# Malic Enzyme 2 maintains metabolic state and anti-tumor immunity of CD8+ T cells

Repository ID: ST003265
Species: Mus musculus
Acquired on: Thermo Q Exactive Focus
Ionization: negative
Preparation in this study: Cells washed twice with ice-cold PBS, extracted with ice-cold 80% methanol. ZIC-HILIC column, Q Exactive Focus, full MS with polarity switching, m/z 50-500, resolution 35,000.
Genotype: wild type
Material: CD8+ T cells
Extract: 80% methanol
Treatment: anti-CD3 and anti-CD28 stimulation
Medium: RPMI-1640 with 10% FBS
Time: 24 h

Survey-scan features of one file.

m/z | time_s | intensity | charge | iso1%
439.484 | 436 | 1.8e5 | - | -
746.341 | 436 | 1.6e5 | - | -
599.493 | 436 | 1.5e5 | - | -
750.335 | 436 | 1.4e5 | - | -
383.485 | 436 | 5.6e5 | - | -
782.342 | 436 | 3.8e5 | - | -
435.490 | 436 | 3.6e5 | - | -
426.323 | 436 | 3.4e5 | - | -
677.667 | 436 | 3.0e5 | - | -
890.759 | 436 | 1.6e5 | - | -
804.669 | 436 | 1.5e5 | - | -
834.513 | 436 | 1.4e5 | - | -
354.987 | 437 | 1.0e6 | - | -
696.000 | 437 | 8.0e5 | - | -
839.506 | 437 | 4.3e5 | - | -
122.976 | 437 | 2.8e5 | - | -
678.332 | 437 | 2.6e5 | - | -
876.263 | 437 | 2.0e5 | - | -
661.330 | 437 | 1.4e5 | - | -
978.684 | 437 | 1.3e5 | - | -
702.504 | 437 | 1.3e5 | - | -
356.984 | 438 | 1.1e6 | - | -
785.005 | 438 | 6.5e5 | - | -
123.949 | 438 | 6.4e5 | - | -
299.986 | 438 | 4.8e5 | - | -
890.013 | 438 | 4.0e5 | - | -
764.008 | 438 | 2.8e5 | - | -
675.669 | 438 | 2.6e5 | - | -
586.665 | 438 | 2.4e5 | - | -
864.010 | 438 | 1.8e5 | - | -
603.667 | 438 | 1.8e5 | - | -
892.753 | 438 | 1.8e5 | - | -
840.745 | 438 | 1.8e5 | - | -
851.758 | 438 | 1.5e5 | - | -
330.482 | 439 | 1.1e6 | - | -
837.342 | 439 | 7.4e5 | - | -
357.982 | 439 | 6.6e5 | - | -
837.509 | 439 | 5.6e5 | - | -
836.510 | 439 | 5.6e5 | - | -
106.923 | 439 | 5.2e5 | - | -
408.988 | 439 | 5.0e5 | - | -
427.655 | 439 | 4.7e5 | - | -
199.971 | 439 | 4.4e5 | - | -
305.977 | 439 | 3.9e5 | - | -
768.003 | 439 | 3.8e5 | - | -
730.670 | 439 | 3.6e5 | - | -
513.997 | 439 | 3.5e5 | - | -
438.486 | 439 | 2.7e5 | - | -
676.335 | 439 | 2.5e5 | - | -
870.681 | 439 | 2.3e5 | - | -
482.655 | 439 | 2.3e5 | - | -
904.762 | 439 | 2.2e5 | 1 | 66
879.502 | 439 | 1.9e5 | - | -
326.488 | 439 | 1.8e5 | - | -
696.985 | 439 | 1.8e5 | - | -
838.328 | 439 | 1.8e5 | - | -
541.497 | 439 | 1.8e5 | - | -
657.336 | 439 | 1.7e5 | - | -
461.659 | 439 | 1.7e5 | - | -
880.257 | 439 | 1.7e5 | - | -
785.990 | 439 | 1.5e5 | - | -
925.016 | 439 | 1.4e5 | - | -
499.657 | 440 | 7.4e5 | - | -
839.340 | 440 | 5.9e5 | - | -
731.336 | 440 | 3.3e5 | - | -
781.676 | 440 | 2.8e5 | 3 | 76
728.007 | 440 | 2.0e5 | - | -
462.325 | 440 | 2.0e5 | - | -
695.003 | 440 | 1.9e5 | - | -
433.493 | 440 | 1.6e5 | - | -
875.264 | 440 | 1.6e5 | - | -
848.762 | 440 | 1.4e5 | - | -
555.323 | 440 | 1.4e5 | - | -
891.011 | 441 | 3.7e5 | - | -
434.492 | 441 | 3.1e5 | - | -
819.009 | 441 | 1.5e5 | - | -
74.940 | 442 | 6.6e5 | - | -
766.006 | 442 | 5.1e5 | - | -
835.345 | 442 | 4.2e5 | - | -
588.662 | 442 | 2.9e5 | - | -
835.512 | 442 | 2.9e5 | - | -
803.338 | 442 | 2.7e5 | - | -
466.985 | 442 | 2.7e5 | - | -
660.665 | 442 | 2.4e5 | - | -
839.748 | 442 | 2.3e5 | 2 | 86
837.255 | 442 | 2.1e5 | - | -
892.255 | 442 | 2.1e5 | 1 | 67
837.676 | 442 | 1.5e5 | - | -
836.011 | 443 | 1.1e6 | - | -
693.337 | 443 | 5.9e5 | 1 | 26
132.868 | 443 | 5.0e5 | - | -
445.323 | 443 | 3.4e5 | - | -
696.335 | 443 | 1.5e5 | - | -
698.317 | 443 | 1.5e5 | 1 | 64
329.483 | 444 | 1.3e6 | - | -
125.899 | 444 | 2.8e5 | - | -
658.667 | 444 | 2.2e5 | - | -
624.663 | 444 | 1.8e5 | - | -
136.863 | 444 | 1.4e5 | - | -
865.508 | 444 | 1.3e5 | - | -
